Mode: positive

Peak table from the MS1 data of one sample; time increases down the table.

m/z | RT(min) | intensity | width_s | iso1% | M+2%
101.068 | 8.86 | 8.1e0 | 7 | - | -
454.780 | 8.86 | 3.0e0 | 3 | - | -
144.989 | 8.87 | 8.1e0 | 4 | - | -
115.967 | 8.89 | 2.6e1 | 4 | - | -
137.980 | 8.89 | 1.3e1 | 4 | - | -
156.967 | 8.89 | 1.1e1 | 6 | - | -
127.961 | 8.90 | 3.0e0 | 5 | - | -
691.384 | 8.90 | 2.0e0 | 5 | - | -
101.512 | 8.90 | 4.2e0 | 4 | - | -
112.015 | 8.91 | 6.8e1 | 6 | - | -
111.528 | 8.93 | 1.8e1 | 3 | - | -
303.903 | 8.93 | 1.4e1 | 5 | - | -
158.016 | 8.93 | 1.2e1 | 4 | - | -
155.980 | 8.93 | 5.1e0 | 3 | - | -
167.988 | 8.95 | 6.1e0 | 6 | - | -
141.967 | 8.95 | 8.0e1 | 28 | - | -
282.893 | 8.96 | 6.1e0 | 3 | - | -
190.970 | 8.96 | 4.1e0 | 4 | - | -
112.517 | 8.97 | 1.1e1 | 4 | - | -
184.982 | 8.99 | 1.9e1 | 4 | - | -
158.890 | 8.99 | 3.0e0 | 3 | - | -
111.522 | 9.00 | 1.7e1 | 11 | - | -
126.958 | 9.00 | 8.1e0 | 6 | - | -
172.954 | 9.00 | 4.5e0 | 2 | - | -
186.968 | 9.01 | 6.1e1 | 3 | - | -
313.270 | 9.02 | 4.1e0 | 4 | - | -
258.881 | 9.03 | 1.4e1 | 6 | - | -
127.963 | 9.03 | 3.0e0 | 3 | - | -
114.967 | 9.04 | 1.2e1 | 4 | - | -
119.073 | 9.05 | 3.0e0 | 3 | - | -
106.059 | 9.06 | 2.1e0 | 5 | - | -
485.278 | 9.06 | 8.6e0 | 3 | - | -
275.890 | 9.06 | 7.1e0 | 5 | - | -
155.965 | 9.06 | 3.0e0 | 6 | - | -
111.985 | 9.07 | 2.8e1 | 4 | - | -
100.509 | 9.07 | 2.6e1 | 18 | - | -
139.027 | 9.07 | 1.0e1 | 4 | - | -
112.520 | 9.07 | 8.1e0 | 3 | - | -
404.209 | 9.08 | 9.2e1 | 5 | - | -
791.375 | 9.08 | 2.2e1 | 4 | - | -
466.235 | 9.09 | 5.0e1 | 4 | - | -
106.076 | 9.09 | 1.2e1 | 6 | - | -
113.018 | 9.09 | 1.2e1 | 6 | - | -
795.351 | 9.10 | 4.1e1 | 4 | - | -
487.098 | 9.10 | 2.1e1 | 4 | - | -
169.980 | 9.10 | 2.0e1 | 7 | - | -
186.964 | 9.11 | 6.7e1 | 8 | - | -
110.019 | 9.12 | 3.4e1 | 24 | - | -
105.072 | 9.12 | 1.0e2 | 8 | - | -
419.241 | 9.12 | 6.9e1 | 5 | - | -
121.068 | 9.12 | 5.9e1 | 8 | - | -
130.966 | 9.16 | 5.8e1 | 3 | - | -
159.976 | 9.16 | 1.7e1 | 6 | - | -
474.257 | 9.17 | 3.1e1 | 4 | - | -
117.960 | 9.17 | 1.3e1 | 5 | - | -
101.071 | 9.17 | 1.2e1 | 6 | - | -
153.997 | 9.17 | 1.1e1 | 4 | - | -
149.960 | 9.17 | 7.3e0 | 5 | - | -
185.990 | 9.17 | 5.4e0 | 3 | - | -
128.953 | 9.18 | 6.3e1 | 5 | - | -
114.972 | 9.18 | 1.4e1 | 9 | - | -
172.979 | 9.18 | 1.1e1 | 4 | - | -
127.975 | 9.18 | 6.1e0 | 5 | - | -
126.961 | 9.22 | 1.1e1 | 6 | - | -
213.901 | 9.23 | 3.1e0 | 4 | - | -
171.162 | 9.23 | 6.5e0 | 3 | - | -
101.503 | 9.24 | 4.3e0 | 5 | - | -
112.983 | 9.25 | 8.0e0 | 8 | - | -
112.016 | 9.26 | 7.4e1 | 13 | - | -
111.984 | 9.26 | 2.6e1 | 7 | - | -
128.958 | 9.27 | 6.6e1 | 6 | - | -
113.016 | 9.27 | 1.5e1 | 3 | - | -
112.016 | 9.29 | 7.8e1 | 12 | - | -
186.964 | 9.29 | 6.5e1 | 15 | - | -
185.981 | 9.29 | 4.1e0 | 2 | - | -
284.913 | 9.30 | 3.0e0 | 4 | - | -
128.956 | 9.31 | 7.1e1 | 18 | - | -
409.143 | 9.31 | 8.1e0 | 4 | - | -
102.094 | 9.31 | 8.1e0 | 12 | - | -
111.523 | 9.32 | 1.7e1 | 5 | - | -
158.012 | 9.32 | 7.1e0 | 5 | - | -
110.519 | 9.33 | 8.1e0 | 4 | - | -
140.959 | 9.34 | 5.1e0 | 3 | - | -
114.078 | 9.34 | 1.0e1 | 5 | - | -
229.161 | 9.34 | 5.1e0 | 5 | - | -
143.966 | 9.35 | 2.2e1 | 5 | - | -
137.971 | 9.35 | 6.1e0 | 4 | - | -
139.983 | 9.36 | 2.2e1 | 3 | - | -
115.962 | 9.36 | 2.0e1 | 5 | - | -
165.997 | 9.36 | 1.3e1 | 4 | - | -
149.966 | 9.37 | 1.0e1 | 4 | - | -
141.968 | 9.38 | 7.0e1 | 7 | - | -
141.009 | 9.38 | 1.2e1 | 4 | - | -
275.192 | 9.38 | 9.3e0 | 4 | - | -
321.896 | 9.38 | 4.1e0 | 4 | - | -
141.963 | 9.39 | 7.4e1 | 8 | - | -
100.507 | 9.39 | 2.7e1 | 5 | - | -
313.273 | 9.39 | 9.1e0 | 5 | - | -
179.101 | 9.39 | 3.0e0 | 5 | - | -
155.001 | 9.39 | 2.6e1 | 4 | - | -
